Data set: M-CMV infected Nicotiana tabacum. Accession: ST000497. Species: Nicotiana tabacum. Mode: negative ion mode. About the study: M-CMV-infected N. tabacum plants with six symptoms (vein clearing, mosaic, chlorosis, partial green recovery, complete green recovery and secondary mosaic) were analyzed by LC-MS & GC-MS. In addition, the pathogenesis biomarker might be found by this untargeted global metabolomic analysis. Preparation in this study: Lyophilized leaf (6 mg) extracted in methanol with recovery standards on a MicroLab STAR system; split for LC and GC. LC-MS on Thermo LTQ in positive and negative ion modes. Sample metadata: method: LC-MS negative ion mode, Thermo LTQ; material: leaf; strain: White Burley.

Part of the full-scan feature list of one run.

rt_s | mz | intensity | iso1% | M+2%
375 | 971.4 | 8.4e2 | - | -
375 | 930.9 | 8.4e2 | - | -
375 | 977.1 | 7.2e2 | 98 | -
375 | 979.3 | 7.7e2 | - | -
375 | 882.6 | 6.7e2 | - | -
375 | 990.8 | 5.3e2 | - | -
376 | 228.8 | 3.8e3 | - | -
376 | 257.1 | 2.0e3 | - | -
376 | 695.6 | 4.9e2 | - | -
376 | 242.9 | 3.2e3 | - | -
376 | 175.1 | 1.5e3 | - | -
376 | 370.7 | 1.4e3 | - | -
376 | 85.1 | 1.3e3 | - | -
377 | 356.9 | 2.8e3 | - | -
377 | 160.2 | 1.4e3 | - | -
377 | 476.5 | 8.0e2 | - | -
377 | 217.0 | 7.0e2 | - | -
377 | 195.1 | 6.4e2 | - | -
377 | 926.1 | 6.3e2 | - | -
377 | 354.8 | 5.4e2 | - | -
377 | 440.7 | 1.3e3 | - | -
377 | 498.8 | 7.6e2 | - | -
377 | 988.9 | 6.3e2 | - | -
377 | 492.6 | 5.1e2 | - | -
378 | 264.5 | 1.4e3 | - | -
378 | 128.1 | 1.3e3 | - | -
378 | 372.2 | 1.0e3 | - | -
378 | 314.8 | 9.1e2 | - | -
378 | 239.0 | 8.2e2 | - | -
378 | 264.9 | 2.0e3 | - | -
378 | 282.4 | 1.2e3 | - | -
378 | 484.7 | 1.1e3 | - | -
378 | 416.9 | 8.9e2 | - | -
378 | 322.8 | 6.9e2 | - | -
378 | 374.3 | 5.4e2 | - | -
378 | 217.2 | 5.4e2 | - | -
379 | 334.7 | 1.5e3 | - | -
379 | 286.7 | 1.1e3 | - | -
379 | 348.2 | 8.3e2 | - | -
379 | 384.8 | 8.0e2 | - | -
379 | 203.0 | 5.7e2 | - | -
379 | 612.9 | 5.5e2 | - | -
379 | 468.7 | 4.9e2 | - | -
379 | 418.9 | 4.9e2 | - | -
379 | 436.9 | 4.9e2 | - | -
379 | 272.7 | 1.2e3 | - | -
379 | 228.2 | 9.1e2 | - | -
379 | 507.0 | 7.8e2 | - | -
379 | 316.9 | 7.5e2 | - | -
379 | 209.1 | 7.4e2 | - | -
379 | 378.8 | 6.9e2 | - | -
379 | 364.7 | 6.7e2 | - | -
379 | 433.0 | 6.6e2 | - | -
379 | 286.3 | 6.6e2 | - | -
379 | 337.2 | 6.4e2 | - | -
379 | 462.8 | 4.8e2 | - | -
379 | 409.8 | 4.8e2 | - | -
380 | 118.1 | 1.3e3 | - | -
380 | 191.1 | 1.1e3 | - | -
380 | 264.1 | 9.0e2 | - | -
380 | 357.9 | 7.3e2 | - | -
380 | 212.1 | 7.2e2 | - | -
380 | 386.8 | 7.1e2 | - | -
380 | 378.2 | 4.9e2 | - | -
380 | 454.3 | 4.9e2 | - | -
380 | 389.9 | 4.9e2 | - | -
380 | 221.1 | 9.2e2 | - | -
380 | 206.2 | 9.0e2 | - | -
380 | 348.8 | 7.9e2 | - | -
380 | 366.9 | 5.8e2 | - | -
381 | 146.0 | 4.1e3 | - | -
381 | 164.1 | 4.0e3 | - | -
381 | 247.0 | 5.1e2 | - | -
381 | 82.5 | 1.1e3 | - | -
381 | 220.2 | 8.0e2 | - | -
381 | 110.1 | 5.7e2 | - | -
382 | 250.9 | 1.9e3 | - | -
382 | 399.9 | 8.4e2 | - | -
382 | 237.0 | 7.6e2 | - | -
382 | 208.1 | 4.8e2 | - | -
383 | 88.2 | 3.0e3 | - | -
383 | 312.6 | 6.3e2 | - | -
383 | 252.2 | 4.9e2 | - | -
383 | 316.1 | 4.8e2 | - | -
383 | 250.3 | 2.2e3 | - | -
383 | 320.7 | 5.6e2 | - | -
384 | 380.8 | 5.0e2 | - | -
384 | 201.1 | 7.4e2 | - | -
385 | 266.9 | 9.3e2 | - | -
385 | 388.7 | 6.1e2 | - | -
386 | 96.1 | 1.7e3 | - | -
386 | 206.9 | 1.6e3 | - | -
386 | 114.1 | 1.5e3 | - | -
386 | 176.1 | 6.1e2 | - | -
386 | 258.7 | 7.7e2 | - | -
388 | 236.2 | 7.0e2 | - | -
389 | 314.9 | 8.0e2 | - | -
389 | 258.3 | 6.9e2 | - | -
392 | 236.5 | 1.7e3 | - | -
392 | 258.8 | 5.8e2 | - | -
393 | 315.9 | 5.2e2 | - | -
394 | 192.2 | 8.4e2 | - | -
394 | 236.7 | 1.6e3 | - | -
395 | 192.9 | 1.9e3 | - | -
396 | 178.3 | 1.2e3 | - | -
396 | 82.4 | 8.1e2 | - | -
406 | 222.1 | 1.1e3 | - | -
406 | 279.0 | 8.5e2 | - | -
411 | 90.4 | 2.4e3 | - | -
412 | 192.9 | 8.2e2 | - | -
412 | 278.5 | 7.6e2 | - | -
413 | 282.6 | 5.8e2 | - | -
413 | 96.2 | 1.2e3 | - | -
415 | 160.2 | 5.5e2 | - | -
420 | 86.5 | 1.8e3 | - | -
420 | 236.2 | 4.9e2 | - | -
421 | 317.0 | 5.1e2 | - | -
424 | 88.3 | 2.8e3 | - | -
427 | 222.0 | 8.4e2 | - | -
445 | 178.3 | 1.5e3 | - | -
